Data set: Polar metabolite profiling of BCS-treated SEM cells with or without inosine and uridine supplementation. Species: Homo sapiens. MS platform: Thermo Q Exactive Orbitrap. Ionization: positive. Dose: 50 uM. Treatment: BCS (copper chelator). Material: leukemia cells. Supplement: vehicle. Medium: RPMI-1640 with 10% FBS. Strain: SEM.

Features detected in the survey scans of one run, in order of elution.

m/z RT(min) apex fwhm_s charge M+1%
116.105 6.05 4.0e5 13 - -
228.086 6.05 2.1e5 9 - -
116.085 6.05 1.3e5 6 - -
334.160 6.05 1.1e5 6 - -
502.393 6.05 1.0e5 14 - -
141.139 6.05 9.3e4 21 - -
90.658 6.05 8.3e4 8 - -
331.209 6.05 8.0e4 24 - -
476.306 6.05 6.5e4 9 - -
229.154 6.07 1.8e5 17 - -
181.028 6.07 1.2e5 20 - -
506.348 6.07 1.1e5 17 - -
468.389 6.07 9.9e4 58 - -
326.253 6.07 7.8e4 20 - -
393.290 6.07 7.2e4 13 - -
837.916 6.09 4.0e5 23 1 62
143.154 6.09 3.2e5 10 - -
852.888 6.09 2.5e5 28 1 39
116.079 6.09 2.3e5 14 - -
421.959 6.09 2.1e5 15 - -
459.988 6.09 1.0e5 27 - -
460.977 6.09 8.7e4 34 - -
858.894 6.09 8.4e4 14 - -
456.917 6.09 7.8e4 16 - -
237.164 6.09 6.3e4 32 - -
124.024 6.11 2.0e5 20 - -
206.077 6.11 1.7e5 21 - -
830.906 6.11 1.7e5 15 - -
496.939 6.11 1.4e5 22 - -
501.002 6.11 1.0e5 24 - -
113.107 6.11 1.0e5 8 - -
124.039 6.11 6.6e4 29 - -
116.076 6.13 8.3e5 21 - -
90.091 6.13 5.2e5 13 - -
116.077 6.13 4.1e5 21 - -
90.547 6.13 3.1e5 43 - -
101.107 6.13 2.1e5 9 - -
418.949 6.13 1.8e5 14 - -
425.287 6.13 1.8e5 87 - -
302.243 6.13 1.3e5 51 - -
114.128 6.13 1.1e5 14 - -
418.932 6.13 9.0e4 8 - -
839.912 6.15 9.5e4 17 - -
854.885 6.15 7.3e4 15 - -
367.005 6.17 3.9e5 7 - -
273.071 6.17 2.0e5 15 - -
116.106 6.17 1.1e5 5 - -
128.107 6.17 9.1e4 46 - -
347.058 6.19 3.8e5 17 - -
205.082 6.19 2.3e5 14 - -
270.073 6.19 2.2e5 13 - -
191.102 6.19 1.9e5 6 - -
575.129 6.19 1.7e5 13 - -
431.079 6.19 1.3e5 12 - -
284.134 6.19 1.3e5 13 - -
413.008 6.19 8.6e4 6 - -
125.071 6.19 8.5e4 9 - -
289.089 6.19 8.5e4 6 - -
125.090 6.19 8.4e4 58 - -
156.066 6.19 8.3e4 8 - -
131.053 6.19 8.3e4 6 - -
111.055 6.19 8.1e4 27 - -
282.083 6.21 7.4e5 15 - -
155.010 6.21 5.2e5 16 - -
710.997 6.21 2.5e5 9 - -
184.060 6.21 2.1e5 44 - -
129.139 6.21 2.0e5 12 - -
345.080 6.21 1.6e5 14 - -
401.070 6.21 1.3e5 5 - -
257.077 6.23 4.7e5 15 - -
457.303 6.23 3.6e5 120 1 26
135.092 6.23 1.8e5 7 - -
176.038 6.23 1.6e5 13 - -
168.150 6.23 1.5e5 15 - -
311.037 6.23 1.5e5 13 - -
188.055 6.23 1.4e5 14 - -
518.257 6.23 1.0e5 27 - -
390.120 6.25 3.7e5 25 - -
464.092 6.25 2.2e5 15 - -
189.123 6.25 1.9e5 32 - -
142.123 6.25 1.8e5 67 - -
385.074 6.25 1.5e5 8 - -
517.097 6.25 1.2e5 12 - -
324.092 6.25 1.1e5 5 - -
116.038 6.27 3.3e5 15 - -
327.032 6.27 2.2e5 22 - -
299.037 6.27 1.7e5 14 - -
303.082 6.27 1.7e5 14 - -
304.150 6.27 1.7e5 14 - -
410.374 6.27 1.6e5 109 - -
258.108 6.27 1.6e5 10 - -
178.134 6.27 1.6e5 8 - -
397.074 6.27 1.4e5 12 - -
438.220 6.27 1.2e5 7 - -
117.076 6.27 1.1e5 9 - -
154.050 6.27 1.0e5 20 - -
425.093 6.27 1.0e5 15 - -
120.081 6.27 9.8e4 13 - -
117.077 6.27 8.4e4 6 - -
187.108 6.29 3.3e5 15 - -
681.029 6.29 3.2e5 14 - -
380.144 6.29 2.8e5 17 - -
115.123 6.29 1.7e5 17 - -
170.081 6.29 1.7e5 17 - -
403.085 6.29 1.5e5 8 - -
323.080 6.29 1.4e5 13 - -
469.037 6.29 1.1e5 10 - -
230.066 6.29 1.1e5 10 - -
415.083 6.29 1.1e5 10 - -
463.088 6.31 7.5e5 18 - -
555.112 6.31 6.8e5 16 1 27
233.065 6.31 6.3e5 17 - -
261.144 6.31 4.8e5 16 - -
447.055 6.31 4.6e5 18 - -
147.121 6.31 3.2e5 28 - -
462.362 6.31 3.2e5 86 - -
326.084 6.31 2.8e5 18 - -
188.092 6.31 2.8e5 17 - -
786.163 6.31 2.5e5 15 - -
462.162 6.31 1.7e5 14 - -
190.071 6.31 1.5e5 13 - -
306.081 6.31 1.3e5 13 - -
164.092 6.31 1.2e5 22 - -
249.060 6.31 1.2e5 12 - -
273.038 6.31 1.1e5 13 - -
385.156 6.31 1.1e5 9 - -
213.160 6.31 1.1e5 7 - -
387.103 6.31 1.0e5 13 - -
187.071 6.31 1.0e5 9 - -
424.089 6.32 7.7e5 28 - -
189.087 6.32 5.5e5 29 - -
485.071 6.32 3.8e5 17 - -
217.118 6.32 3.2e5 16 - -
263.188 6.32 3.0e5 10 - -
190.107 6.32 2.8e5 31 - -
157.061 6.32 2.6e5 17 - -
480.115 6.32 2.2e5 18 - -
201.051 6.32 1.9e5 9 - -
423.092 6.32 1.8e5 34 - -
538.005 6.32 1.7e5 13 - -
653.103 6.32 1.4e5 13 - -
446.058 6.32 1.3e5 10 - -
345.165 6.32 1.3e5 10 - -
305.086 6.32 1.2e5 13 - -
81.045 6.32 1.2e5 122 - -
317.086 6.32 1.2e5 12 - -
507.053 6.32 1.1e5 8 - -
441.103 6.34 5.1e5 17 - -
275.087 6.34 3.5e5 16 - -
182.048 6.34 3.4e5 15 - -
262.959 6.34 3.0e5 9 - -
278.123 6.34 2.3e5 15 - -
547.127 6.34 2.2e5 17 - -
277.055 6.34 2.2e5 22 - -
176.092 6.34 2.1e5 18 - -
554.116 6.34 1.7e5 15 - -
73.028 6.34 1.6e5 6 - -
242.066 6.34 1.5e5 23 - -
559.998 6.34 1.4e5 12 - -
357.081 6.34 1.3e5 16 - -
384.153 6.36 9.1e5 16 - -
194.048 6.36 6.4e5 16 - -
301.032 6.36 4.9e5 22 - -
217.082 6.36 4.4e5 16 - -
453.173 6.36 2.9e5 15 - -
256.092 6.36 2.9e5 37 - -
155.034 6.36 2.4e5 22 - -
185.044 6.36 2.1e5 27 - -
259.044 6.36 1.5e5 18 - -
201.039 6.36 1.5e5 21 - -
228.050 6.36 1.3e5 10 - -
192.117 6.36 1.3e5 7 - -
136.039 6.36 1.2e5 23 - -
156.075 6.38 8.6e5 14 - -
289.072 6.38 8.4e5 24 - -
119.049 6.38 7.3e5 17 - -
226.075 6.38 5.1e5 17 - -
149.044 6.38 4.9e5 17 - -
141.018 6.38 4.5e5 18 - -
380.155 6.38 4.1e5 17 - -
183.029 6.38 4.0e5 15 - -
142.096 6.38 3.9e5 16 - -
323.108 6.38 3.7e5 25 - -
87.044 6.38 3.6e5 17 - -
144.096 6.38 3.5e5 17 - -
173.044 6.38 3.1e5 16 - -
450.170 6.38 2.7e5 14 - -
198.089 6.38 2.4e5 16 - -
85.028 6.38 2.4e5 20 - -
462.092 6.38 2.3e5 21 - -
288.076 6.38 2.2e5 24 - -
251.185 6.38 2.2e5 164 - -
129.064 6.38 2.1e5 20 - -
103.039 6.38 2.1e5 23 - -
73.028 6.38 2.1e5 13 - -
187.126 6.38 2.1e5 115 - -
71.013 6.38 2.0e5 16 - -
129.092 6.38 2.0e5 15 - -
377.088 6.38 1.9e5 10 - -
390.139 6.38 1.7e5 12 - -
